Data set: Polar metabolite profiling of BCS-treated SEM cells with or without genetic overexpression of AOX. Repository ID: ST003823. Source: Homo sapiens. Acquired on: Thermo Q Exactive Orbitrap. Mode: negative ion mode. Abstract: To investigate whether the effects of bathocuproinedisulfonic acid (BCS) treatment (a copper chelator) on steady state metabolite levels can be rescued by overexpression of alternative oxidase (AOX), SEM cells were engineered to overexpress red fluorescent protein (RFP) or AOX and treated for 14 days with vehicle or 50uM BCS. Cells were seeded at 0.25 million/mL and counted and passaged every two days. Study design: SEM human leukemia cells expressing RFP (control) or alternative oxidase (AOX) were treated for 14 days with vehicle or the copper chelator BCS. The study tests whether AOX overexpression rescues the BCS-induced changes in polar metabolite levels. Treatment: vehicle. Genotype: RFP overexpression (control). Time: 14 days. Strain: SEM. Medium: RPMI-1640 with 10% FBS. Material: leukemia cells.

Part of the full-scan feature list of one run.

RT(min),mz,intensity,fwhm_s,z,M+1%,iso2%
2.63,112.988,5.6e4,17,-,-,-
2.66,135.971,1.1e5,49,-,-,-
2.66,114.019,7.6e4,30,-,-,-
2.66,139.007,7.5e4,9,-,-,-
2.66,169.998,7.3e4,9,-,-,-
2.66,227.165,5.9e4,5,-,-,-
2.66,143.035,5.8e4,21,-,-,-
2.68,161.989,1.4e6,21,-,-,-
2.68,88.004,7.8e4,11,-,-,-
2.68,121.998,7.3e4,8,-,-,-
2.71,180.996,3.1e5,72,-,-,-
2.71,148.988,2.8e5,11,-,-,-
2.71,148.946,1.4e5,17,-,-,-
2.71,89.027,9.1e4,48,-,-,-
2.71,92.025,8.2e4,53,-,-,-
2.71,100.985,7.9e4,21,-,-,-
2.71,173.045,7.5e4,14,-,-,-
2.71,173.018,6.5e4,14,-,-,-
2.71,116.014,6.1e4,12,-,-,-
2.74,143.108,9.7e5,12,-,-,-
2.74,115.076,9.0e5,70,-,-,-
2.74,74.991,2.2e5,8,-,-,-
2.74,148.023,2.2e5,68,-,-,-
2.74,262.974,1.1e5,9,-,-,-
2.74,198.990,8.2e4,11,-,-,-
2.74,219.969,7.9e4,24,-,-,-
2.74,398.970,7.7e4,18,-,-,-
2.76,83.014,1.9e5,12,-,-,-
2.76,92.022,1.7e5,94,-,-,-
2.76,110.025,1.4e5,84,-,-,-
2.76,389.986,7.3e4,24,-,-,-
2.76,163.985,6.2e4,17,-,-,-
2.76,125.097,5.6e4,8,-,-,-
2.76,251.165,5.6e4,6,-,-,-
2.79,126.011,1.0e6,17,-,-,-
2.79,179.000,5.4e5,66,-,-,-
2.79,178.984,5.1e5,21,-,-,-
2.79,394.965,3.3e5,3,1,13,-
2.79,224.986,1.9e5,26,-,-,-
2.79,179.058,1.8e5,11,-,-,-
2.79,257.981,1.3e5,4,-,-,-
2.79,222.993,1.3e5,6,-,-,-
2.79,129.031,1.0e5,54,-,-,-
2.79,179.005,9.6e4,12,-,-,-
2.79,149.002,9.3e4,11,-,-,-
2.79,150.997,9.1e4,12,-,-,-
2.79,120.994,7.5e4,15,-,-,-
2.79,194.007,7.3e4,24,-,-,-
2.79,221.022,7.2e4,6,-,-,-
2.79,751.553,6.9e4,8,-,-,-
2.79,396.947,6.6e4,19,-,-,-
2.79,221.155,6.2e4,12,-,-,-
2.79,145.123,5.8e4,6,-,-,-
2.81,166.985,3.0e5,72,-,-,-
2.81,192.067,1.5e5,33,-,-,-
2.81,310.003,1.3e5,15,-,-,-
2.81,218.985,9.3e4,26,-,-,-
2.81,151.998,8.5e4,26,-,-,-
2.81,133.017,8.1e4,32,-,-,-
2.81,163.113,8.1e4,32,-,-,-
2.81,199.982,6.8e4,11,-,-,-
2.81,117.056,6.4e4,9,-,-,-
2.81,122.991,6.2e4,6,-,-,-
2.84,261.937,1.2e6,15,1,9,-
2.84,128.009,3.4e5,17,-,-,-
2.84,549.950,1.9e5,22,1,22,-
2.84,135.002,1.9e5,42,-,-,-
2.84,149.041,1.4e5,21,-,-,-
2.84,121.983,1.4e5,48,-,-,-
2.84,84.009,9.9e4,23,-,-,-
2.84,170.991,7.6e4,9,-,-,-
2.86,101.061,5.5e5,97,-,-,-
2.86,714.927,1.6e5,36,1,30,-
2.86,413.942,1.2e5,16,-,-,-
2.86,96.977,1.2e5,36,-,-,-
2.86,220.147,1.0e5,3,-,-,-
2.86,306.966,9.0e4,16,-,-,-
2.86,200.002,8.9e4,21,-,-,-
2.86,127.015,8.7e4,15,-,-,-
2.86,200.174,7.3e4,6,-,-,-
2.89,136.994,1.2e6,94,-,-,-
2.89,179.989,3.8e5,73,-,-,-
2.89,73.029,1.6e5,93,-,-,-
2.89,105.019,1.6e5,97,-,-,-
2.89,364.061,1.4e5,18,-,-,-
2.89,144.030,1.2e5,23,-,-,-
2.89,93.019,1.1e5,21,-,-,-
2.89,123.009,9.4e4,26,-,-,-
2.89,767.548,8.1e4,9,-,-,-
2.91,224.978,8.8e5,56,-,-,-
2.91,195.004,4.9e5,78,-,-,-
2.91,148.988,3.4e5,18,-,-,-
2.91,179.003,2.3e5,57,-,-,-
2.91,429.022,1.2e5,14,-,-,-
2.91,192.012,1.0e5,29,-,-,-
2.91,113.061,8.2e4,51,-,-,-
2.91,215.092,6.4e4,6,-,-,-
2.91,229.144,6.3e4,5,-,-,-
2.94,468.953,1.2e6,41,-,-,-
2.94,178.999,4.2e5,60,-,-,-
